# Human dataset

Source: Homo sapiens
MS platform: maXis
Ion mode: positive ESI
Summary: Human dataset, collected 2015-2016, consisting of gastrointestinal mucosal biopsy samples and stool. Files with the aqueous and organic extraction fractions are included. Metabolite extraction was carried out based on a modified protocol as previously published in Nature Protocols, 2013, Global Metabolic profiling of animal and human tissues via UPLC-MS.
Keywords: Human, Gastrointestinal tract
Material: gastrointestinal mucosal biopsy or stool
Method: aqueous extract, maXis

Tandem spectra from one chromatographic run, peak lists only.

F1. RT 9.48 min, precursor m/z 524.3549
- Top, above 50% of base peak: 184.0676
- High, 15-50%: 104.1041
- Mid, 4-15%: 124.9958,185.0705,341.2940,524.3552
- Low, below 4%: 105.1067,166.0578,258.1010,506.3449,507.3448

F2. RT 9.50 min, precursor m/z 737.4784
- Top, above 50% of base peak: 737.4794
- Mid, 4-15%: 133.0824,149.0172,153.0989,155.0951,168.0980,188.0955,209.0871,221.1239,254.1417
- Low, below 4%: 131.0617,136.0693,146.0874,177.1085,178.1308,184.0687,187.1438,213.0822,236.0942,243.1260,256.1212,284.1201,348.1746,349.1713,355.2536,644.3710,688.1199,725.0449

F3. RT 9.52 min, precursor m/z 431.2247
- Top, above 50% of base peak: 112.9926,169.0134
- Mid, 4-15%: 52.9096,123.0743,133.9187,153.0978,154.0067,158.1362,160.0264,169.0425,175.1373,181.9924,184.0549,193.0891,196.9390,211.0783,244.0590,263.1453,280.0495,303.9739,315.9981,320.0106,341.0874,361.8035,391.2105,429.2410,429.2918,431.2266

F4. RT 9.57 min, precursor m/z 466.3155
- Top, above 50% of base peak: 294.3065
- High, 15-50%: 295.3087,312.3172,463.2897,464.2930
- Mid, 4-15%: 98.9798,112.9957,155.0045,156.0714,169.0200,296.3105,313.3203,337.2620,392.2809,448.3071,466.3116
- Low, below 4%: 95.0848,142.0237,142.1560,170.0035,175.1449,187.0368,189.9779,207.0065,312.3615,338.2682,353.0632,393.2848

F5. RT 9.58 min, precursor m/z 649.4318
- Top, above 50% of base peak: 649.4324
- Mid, 4-15%: 100.0471,102.0695,125.0968,126.0390,131.0738,133.0859,137.0620,146.0861,159.0987,162.0388,166.1279,168.1245,173.1252,177.1092,189.0776,203.1750,219.7548,226.1226,261.9426,307.2561,330.8354,331.2590,333.8286,364.9112,437.2241,469.1978,493.2307

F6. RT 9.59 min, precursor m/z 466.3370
- Top, above 50% of base peak: 294.3196
- High, 15-50%: 295.3217,312.3303,464.3135,466.3338
- Mid, 4-15%: 98.9877,113.0012,155.0126,169.0289,296.3203,313.3362,337.2822,392.2969,448.3282,463.3100
- Low, below 4%: 97.1011,109.1045,111.1205,142.0285,170.0085,216.1462,232.0823,263.0008,284.1306,338.2773,393.2954,407.4512,449.3236

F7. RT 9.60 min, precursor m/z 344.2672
- Top, above 50% of base peak: 240.2713,298.2595,344.2667
- High, 15-50%: 241.2763,327.2456
- Mid, 4-15%: 91.0480,95.0868,99.0297,101.0443,105.0012,116.0527,117.0543,123.1203,133.0669,135.9324,144.0898,210.9351,215.1887,247.0868,250.8841,255.2202,264.2711,265.0907,281.2340,299.2635,300.2619,301.1481,328.2384

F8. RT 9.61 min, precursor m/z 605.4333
- Top, above 50% of base peak: 605.4334
- High, 15-50%: 124.0830
- Mid, 4-15%: 133.0874,139.0346,146.0926,147.0359,149.0255,152.0641,161.0429,184.0792,188.1121,199.1271,203.1075,265.1707,285.9765,304.0735,321.2169,331.2276,342.3200,351.1816,362.9895,400.1853,437.2809,450.2448,564.8335,584.5756,585.1236,603.3231

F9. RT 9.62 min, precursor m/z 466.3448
- Top, above 50% of base peak: 294.3252
- High, 15-50%: 295.3282,312.3351
- Mid, 4-15%: 155.0153,169.0304,313.3395,392.3053,448.3327,466.3444
- Low, below 4%: 98.9866,142.0288,187.0412,198.0618,296.3323,337.2832,393.3098,449.3375,463.3183

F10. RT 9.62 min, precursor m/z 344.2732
- Top, above 50% of base peak: 240.2766
- High, 15-50%: 255.2208,298.2650,344.2724
- Mid, 4-15%: 95.0924,97.1046,101.0502,130.0757,138.1360,155.1076,162.0207,201.1719,213.1354,218.9996,229.0824,241.2764,245.1158,247.0897,250.2608,252.2752,265.1019,265.2773,281.2398,291.0775,299.2682,317.8818,328.2485,342.3695

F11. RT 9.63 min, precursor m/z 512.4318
- Top, above 50% of base peak: 339.2996
- High, 15-50%: 98.9873,104.1105,133.0920,155.0163,166.0680,340.3009,495.4096
- Mid, 4-15%: 102.0735,107.0874,109.1041,111.1209,125.0021,149.1376,169.1985,172.9552,173.0294,177.0891,195.1288,199.1583,216.0795,265.2636,294.3227,295.3255,301.2755,303.1223,319.0915,510.4105

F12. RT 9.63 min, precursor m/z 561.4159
- Top, above 50% of base peak: 561.4143
- Mid, 4-15%: 136.1223,137.0539,137.0702,153.0891,161.1389,161.9684,162.0435,165.1657,174.9503,175.9350,177.1129,177.9923,188.1035,201.9876,204.0807,233.1438,236.9655,237.9598,239.2445,241.9300,258.2492,269.9490,294.3216,320.2038,390.3211,479.2615,522.2666

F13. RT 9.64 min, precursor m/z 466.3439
- Top, above 50% of base peak: 294.3243
- High, 15-50%: 295.3271,312.3350
- Mid, 4-15%: 155.0147,313.3362,392.3034,448.3315,466.3420
- Low, below 4%: 98.9872,142.0307,296.3300,393.3058,449.3349

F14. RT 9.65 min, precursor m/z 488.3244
- Top, above 50% of base peak: 176.9968,445.2820
- High, 15-50%: 294.3206,446.2817
- Mid, 4-15%: 136.9338,150.9498,170.0416,177.9996,186.9785,195.0070,210.9748,226.9893,271.1414,294.3426,295.3284,312.3323,313.2793,353.1825,365.3134,391.1829,395.0887,401.1751,427.2710,446.3571,447.2877,455.2045,461.2497,488.3236

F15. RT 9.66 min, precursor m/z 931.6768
- Top, above 50% of base peak: 466.3411
- High, 15-50%: 294.3210,312.3341,467.3451
- Mid, 4-15%: 129.1040,159.0962,295.3304,313.3360,369.1833,392.3015,448.3330
- Low, below 4%: 102.0624,113.0728,120.0838,133.1121,142.0347,155.0132,183.1226,197.1680,198.0581,201.1272,270.1880,393.3096,449.3339,450.3389,466.4086,488.3228,675.9001

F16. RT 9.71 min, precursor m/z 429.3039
- Top, above 50% of base peak: 429.3048
- Mid, 4-15%: 112.9957,115.0036,115.9648,119.1002,126.9637,169.0193,169.1482,316.2430
- Low, below 4%: 113.9720,131.0773,132.0966,137.1309,143.1141,148.9823,177.2151,184.0644,196.0268,199.1422,210.0314,236.8762,263.1041,264.0555,275.8908,278.8205,308.1166,360.7665,425.8331

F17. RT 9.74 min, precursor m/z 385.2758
- Top, above 50% of base peak: 385.2757
- Mid, 4-15%: 113.9625,116.0475,118.0777,124.9906,136.0845,166.9824,168.0501,173.9818,192.0522,205.0038,213.0066,237.1071,241.1893,246.8747,252.0769,258.9045,265.8947,276.2159,284.2246,305.1903,324.3247,324.4017,332.2787,339.1474,339.2050,357.2162,362.9306

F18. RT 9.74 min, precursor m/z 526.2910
- Top, above 50% of base peak: 341.2903
- High, 15-50%: 155.0038,342.2942
- Mid, 4-15%: 98.9796,109.0974,111.1191,133.0800,154.9575,170.9069,173.0122,184.0654,184.9190,211.9060,212.9121,229.9146,230.9526,242.9503,247.9249,255.9259,262.9211,272.9320,283.2545,285.2646,285.9435,314.2644,341.3588,354.2873,421.1167

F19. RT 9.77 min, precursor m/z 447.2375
- Top, above 50% of base peak: 112.9983,169.0215,313.2662,337.2664
- High, 15-50%: 134.9779,161.1327,187.0335,245.2204,314.2736,339.2836,447.2376
- Mid, 4-15%: 91.0579,109.1001,125.0911,137.1282,147.1125,175.1446,189.1702,193.9645,240.0319,263.2336,287.9526,319.1066,334.1616,338.2663,353.2544,356.1201,420.1729

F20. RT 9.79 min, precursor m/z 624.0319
- Top, above 50% of base peak: 622.0281
- Mid, 4-15%: 477.9870,540.0048
- Low, below 4%: 289.9458,331.9527,351.9572,393.9687,413.9742,415.9709,455.9857,475.9922,541.0067,558.0164,624.0333

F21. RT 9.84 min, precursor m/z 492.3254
- Top, above 50% of base peak: 320.3173
- High, 15-50%: 155.0036,321.3233,338.3268,339.3301,492.3206
- Mid, 4-15%: 123.1133,124.9951,133.0776,144.0802,168.1687,169.0178,174.0605,183.0103,210.1097,212.9834,222.0089,243.8763,299.2641,319.7821,322.2216,322.3237,339.2662,407.1229,418.2903,422.7514,448.1251,474.3083

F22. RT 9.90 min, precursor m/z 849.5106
- Top, above 50% of base peak: 169.0217,313.2673
- High, 15-50%: 112.9954,314.2728,407.2505
- Mid, 4-15%: 72.0043,119.0478,129.0977,136.0712,138.0913,166.0824,170.0263,187.0308,187.1015,200.1349,226.1505,239.2265,258.1049,263.1365,298.1301,309.2744,315.2743,401.3250,408.2469,412.2172,522.2153,762.8605,805.9218

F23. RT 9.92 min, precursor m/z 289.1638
- Top, above 50% of base peak: 198.1107
- High, 15-50%: 197.1033
- Mid, 4-15%: 106.0656,180.0760,182.0916,183.0987,199.1133,287.1436,289.1627
- Low, below 4%: 93.0560,145.9840,156.0743,157.0957,157.8720,159.1157,167.0696,168.0777,181.0783,187.9220,188.9015,189.8600,197.8688,200.1180,204.8830,207.8699,220.8748,250.9160,273.1252

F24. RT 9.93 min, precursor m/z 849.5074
- Top, above 50% of base peak: 169.0223,313.2671
- High, 15-50%: 112.9969,309.2724,314.2683,407.2463
- Mid, 4-15%: 120.0780,129.0995,133.0829,136.0724,166.0883,170.0253,177.1091,178.1119,187.0320,221.1325,228.0917,239.2342,242.1463,267.1564,268.1678,310.2772,315.2750,328.2040,408.2495,411.2148,420.2255
- Low, below 4%: 144.0750

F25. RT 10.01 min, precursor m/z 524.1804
- Top, above 50% of base peak: 211.9157,229.9263,247.9358,285.9525,341.3040
- High, 15-50%: 170.9368,184.0731,186.9282,202.9416,204.9433,209.9409,210.9250,212.9215,219.9389,224.9435,226.9777,227.9493,239.9470,242.9635,245.9533,252.9552,254.9374,255.9454,257.9628,260.9688,269.2083,286.9527,342.3023

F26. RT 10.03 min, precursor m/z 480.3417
- Top, above 50% of base peak: 308.3275
- High, 15-50%: 112.9995,173.0118,189.0395,309.3302,326.3380
- Mid, 4-15%: 97.0659,98.9819,135.1112,139.0342,149.0065,149.1351,157.9746,169.0036,169.0243,175.0283,211.0870,225.0487,227.0930,276.9571,308.3648,310.3406,341.3384,381.3067,401.1165,406.3071,450.2150,480.3400

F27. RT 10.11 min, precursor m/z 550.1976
- Top, above 50% of base peak: 229.9280,285.9516
- High, 15-50%: 199.9525,209.9373,211.9153,212.9248,227.9478,231.9387,247.9380,257.9570,283.9565,336.1758
- Mid, 4-15%: 170.9138,184.0734,184.9310,186.9322,201.9290,214.9400,230.9344,239.9494,242.9509,245.9649,255.9422,286.9558,322.0204,334.1579,335.1617,504.1905

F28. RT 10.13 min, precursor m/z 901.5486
- Top, above 50% of base peak: 169.0243,339.2852
- High, 15-50%: 340.2907,433.2669
- Mid, 4-15%: 112.9983,129.1003,136.0726,170.0286,187.0349,434.2704,447.2427,473.2570
- Low, below 4%: 110.0690,120.0793,159.0875,163.1471,263.2394,265.2462,313.2630,337.2770,337.9262,341.2961,385.1937,448.2463,474.2648,495.2398,574.8649,659.3478

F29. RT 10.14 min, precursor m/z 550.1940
- Top, above 50% of base peak: 211.9144,247.9361,285.9501
- High, 15-50%: 184.0726,185.9362,209.9341,227.9459,229.9243,239.9451,245.9533,251.0675,254.9319,336.1690
- Mid, 4-15%: 146.0914,177.1125,202.9342,212.9204,230.9317,240.9543,242.9509,244.9469,252.0802,255.9421,257.9566,258.9607,286.9499,290.1675,334.1567

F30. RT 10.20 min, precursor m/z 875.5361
- Top, above 50% of base peak: 169.0250,313.2683,339.2863
- High, 15-50%: 112.9989,340.2987,407.2505,427.2072,433.2712
- Mid, 4-15%: 110.0688,129.1021,136.0802,170.0286,175.0175,177.1099,184.0996,187.0358,201.1194,265.2681,314.2776,315.2787,332.8890,380.1579,408.2535,434.2671,473.2712,578.3225,590.1453,689.4587

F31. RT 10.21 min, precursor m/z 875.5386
- Top, above 50% of base peak: 169.0246,313.2714,339.2862
- High, 15-50%: 112.9991,187.0365,314.2747,407.2524,408.2527,433.2695
- Mid, 4-15%: 99.0578,136.0757,141.0664,143.1160,159.0931,170.0312,231.1152,249.1234,265.2516,315.2847,340.2913,354.2227,408.3018,427.2090,434.2709,532.5624,583.2664,593.8756,641.6822

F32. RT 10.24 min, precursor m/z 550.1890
- Top, above 50% of base peak: 184.0707,229.9214,247.9326,285.9473
- High, 15-50%: 201.9326,202.9336,209.9321,211.9123,212.9186,227.9440,230.9268,239.9430,245.9516,252.0722,254.9303,255.9375,257.9566,286.9494,336.1667
- Mid, 4-15%: 150.9441,166.0832,184.9262,185.9336,240.9486,243.9553,258.1017,272.9410,311.2906

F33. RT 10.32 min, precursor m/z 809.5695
- Top, above 50% of base peak: 809.5716
- High, 15-50%: 311.2953,339.2995
- Mid, 4-15%: 102.0674,104.0774,113.0815,116.9097,119.0516,124.1166,146.0968,150.9513,175.0073,180.1113,261.1140,283.2589,305.1303,306.9664,347.1635,363.7230,411.1614,422.3081,431.1694,445.2208,446.7572,620.7036,622.0415,646.8393,694.4012

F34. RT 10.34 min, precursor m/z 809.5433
- Top, above 50% of base peak: 809.5425
- High, 15-50%: 136.0761,507.1921,624.6630
- Mid, 4-15%: 133.0876,169.0228,171.0721,234.8653,241.0406,259.1666,307.0198,311.2906,320.6681,358.2724,362.2840,372.2149,374.9350,375.2044,389.7978,408.1477,431.3091,473.2542,493.2312,562.8082,624.5090,685.3586,719.4089,751.1052

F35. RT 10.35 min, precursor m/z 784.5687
- Top, above 50% of base peak: 184.0696
- High, 15-50%: 185.0729
- Mid, 4-15%: 78.9041,110.0673,118.9482,120.0790,127.0823,129.0986,133.0835,134.9769,140.0606,173.1236,177.1109,207.1916,221.1087,232.1316,235.7923,245.0754,292.0797,311.2893,386.6918,473.2509,489.2150,508.9197,515.2557,526.2210,546.3639,595.9622

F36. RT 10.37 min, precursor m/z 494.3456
- Top, above 50% of base peak: 322.3360
- High, 15-50%: 155.0055,156.9562,323.3420,340.3469,369.2853,413.3120,420.3156,463.2055,494.3505
- Mid, 4-15%: 124.9321,169.0221,198.9667,210.9574,212.9803,245.1102,267.1586,275.1996,284.1380,319.1431,322.2899,339.2806,341.3513,414.3179,421.3120,464.2032,476.3330,491.3560

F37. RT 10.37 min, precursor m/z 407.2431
- Top, above 50% of base peak: 112.9976,169.0212
- High, 15-50%: 141.9560,170.0249
- Mid, 4-15%: 94.9852,97.9645,113.9717,127.8710,139.9604,139.9871,142.0013,151.0209,154.0391,155.9832,159.9676,169.9956,173.0031,181.0442,184.0106,186.9760,188.0071,200.0224,238.1307,279.2672,285.1231,303.1385,353.1564
- Low, below 4%: 112.9269

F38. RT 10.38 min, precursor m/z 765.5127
- Top, above 50% of base peak: 765.5120
- Mid, 4-15%: 124.0806,129.0989,133.0811,144.0743,152.1050,169.0252,170.0190,184.0685,185.0485,282.1145,283.1671,292.1480,303.1735,311.2858,339.1884,415.4524,422.4421,431.2386,440.2132,471.2179,495.2300,515.2612,532.2653,539.0741,549.6480,569.3760,662.3033

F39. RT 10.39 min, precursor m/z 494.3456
- Top, above 50% of base peak: 322.3371
- High, 15-50%: 323.3405,340.3456
- Mid, 4-15%: 98.9811,155.0061,156.9579,324.3463,341.3532,369.2863,413.3106,420.3111,463.2026,476.3346,494.3438
- Low, below 4%: 142.0215,142.0513,156.0105,169.0212,212.9862,303.1758,339.2733,370.2873,384.3647,414.3150,420.3716,477.3345,477.3706,491.2801

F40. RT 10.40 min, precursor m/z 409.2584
- Top, above 50% of base peak: 112.9963,169.0208
- High, 15-50%: 141.9541
- Mid, 4-15%: 94.9853,97.9652,111.1111,113.0369,113.9730,127.9853,139.0123,154.0388,155.9817,159.9621,169.0531,169.9954,170.0268,174.9849,188.0062,198.0284,282.1175,321.1519
- Low, below 4%: 95.0815,121.0983,129.9643,167.0331,184.0123,202.0275,285.1804

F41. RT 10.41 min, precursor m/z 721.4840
- Top, above 50% of base peak: 721.4863
- Mid, 4-15%: 112.9963,129.0976,177.1081,184.0666,192.0956,196.0777,233.7639,265.1591,282.1182,283.2523,696.9667
- Low, below 4%: 133.0798,149.0871,157.0796,163.0394,188.1024,199.1205,226.1262,239.9433,279.2632,312.1747,344.1294,421.9634,427.1649,475.1837,527.2591,530.0607

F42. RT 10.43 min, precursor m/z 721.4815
- Top, above 50% of base peak: 721.4833
- Mid, 4-15%: 102.0628,129.0975,138.0872,139.0207,146.0832,166.0848,174.1328,184.0657,186.0794,207.7784,221.1268,237.0786,253.1248,278.0085,325.1281,327.1851,329.1115,342.2617,344.1398,351.9680,446.2206,472.1539,507.1291,509.3294,510.1955,554.2736,719.1957

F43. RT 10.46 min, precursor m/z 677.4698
- Top, above 50% of base peak: 677.4711
- Mid, 4-15%: 91.0546,107.9528,126.0429,133.0846,136.0742,144.0769,167.0960,177.0907,177.1063,184.0654,190.9927,196.2089,215.0566,221.1921,242.1413,242.9709,248.1509,265.1633,277.0928,277.1458,332.9292,369.1468,431.7978,432.0787,447.2123,496.5005,588.2927

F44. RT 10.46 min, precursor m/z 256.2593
- Top, above 50% of base peak: 256.2597
- High, 15-50%: 116.1063,117.9602,187.9334,215.8851
- Mid, 4-15%: 62.9050,80.9480,115.9630,117.0721,128.0639,133.0972,138.1293,141.9825,171.8535,173.0856,174.9000,175.8793,201.1315,202.8603,203.9377,205.8811,214.2208,214.9517,217.1166,225.8777,227.8668,228.8941,254.2533

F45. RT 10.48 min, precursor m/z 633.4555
- Top, above 50% of base peak: 633.4559
- Mid, 4-15%: 133.0869,311.2949
- Low, below 4%: 87.0479,124.0776,134.0898,151.9904,157.0974,166.0862,188.1025,210.0355,214.0036,221.0251,256.0523,264.7637,264.8801,300.0792,301.1386,304.2627,310.0046,324.9284,339.2432,357.1527,357.2323,396.9260,482.2624,495.2414,631.0867

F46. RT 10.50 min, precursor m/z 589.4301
- Top, above 50% of base peak: 589.4302
- Mid, 4-15%: 133.0870,177.1111,221.1368,298.6723,311.2984,471.2121,571.1532
- Low, below 4%: 124.0800,124.9673,138.9787,148.0359,168.1065,188.0897,206.9699,220.8650,232.1243,241.9655,299.9757,318.9684,321.9182,324.8636,486.1549,499.1262,504.2102,535.3037,557.3204,586.5838

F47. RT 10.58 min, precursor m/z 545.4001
- Top, above 50% of base peak: 545.4009
- Mid, 4-15%: 122.1056,133.0891,177.1085,221.1446,268.9662
- Low, below 4%: 119.0845,127.0843,133.0713,135.0460,144.0762,160.1180,175.0915,202.0059,204.0651,210.1149,233.9377,247.2029,280.9644,300.9940,304.8828,305.9423,309.8278,386.0648,394.1998,442.6720,507.2384,539.7159

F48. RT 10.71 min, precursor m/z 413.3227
- Top, above 50% of base peak: 413.3238
- High, 15-50%: 112.9996
- Mid, 4-15%: 119.0911,312.2886
- Low, below 4%: 93.0717,102.9171,114.0046,121.0973,128.9646,131.9294,141.9582,142.9845,147.0091,156.8947,172.1137,184.0677,185.9983,219.0465,229.1948,249.9169,255.0939,257.0119,264.0802,275.1541,339.2156,352.8407,380.2984,390.9349

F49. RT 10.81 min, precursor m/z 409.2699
- Top, above 50% of base peak: 112.9990,169.0268
- High, 15-50%: 170.0279
- Mid, 4-15%: 94.0562,94.9893,114.0061,114.9668,125.0333,130.9997,131.0839,136.0782,147.0886,155.0329,171.0332,171.1164,173.9968,177.9789,180.0154,184.9209,185.0182,211.0265,228.9482,240.9611,277.1161,293.8025,300.8563,321.2180,347.9923

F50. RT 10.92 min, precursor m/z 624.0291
- Top, above 50% of base peak: 622.0243
- Mid, 4-15%: 477.9845,540.0014,558.0108
- Low, below 4%: 289.9428,331.9496,351.9573,393.9661,413.9724,415.9695,455.9832,457.9797,475.9881,541.0042,624.0289

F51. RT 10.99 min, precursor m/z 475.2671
- Top, above 50% of base peak: 475.2679
- High, 15-50%: 134.9780,209.0145,341.2956,381.2879
- Mid, 4-15%: 176.9859,337.1934,340.2840,342.3014,419.0744,444.2368,457.2555,472.3586,473.2537
- Low, below 4%: 152.9377,157.1178,164.9927,204.0434,241.0481,270.9533,300.9803,303.0011,306.7843,313.9842,339.2850,343.1838,347.3023,447.2180
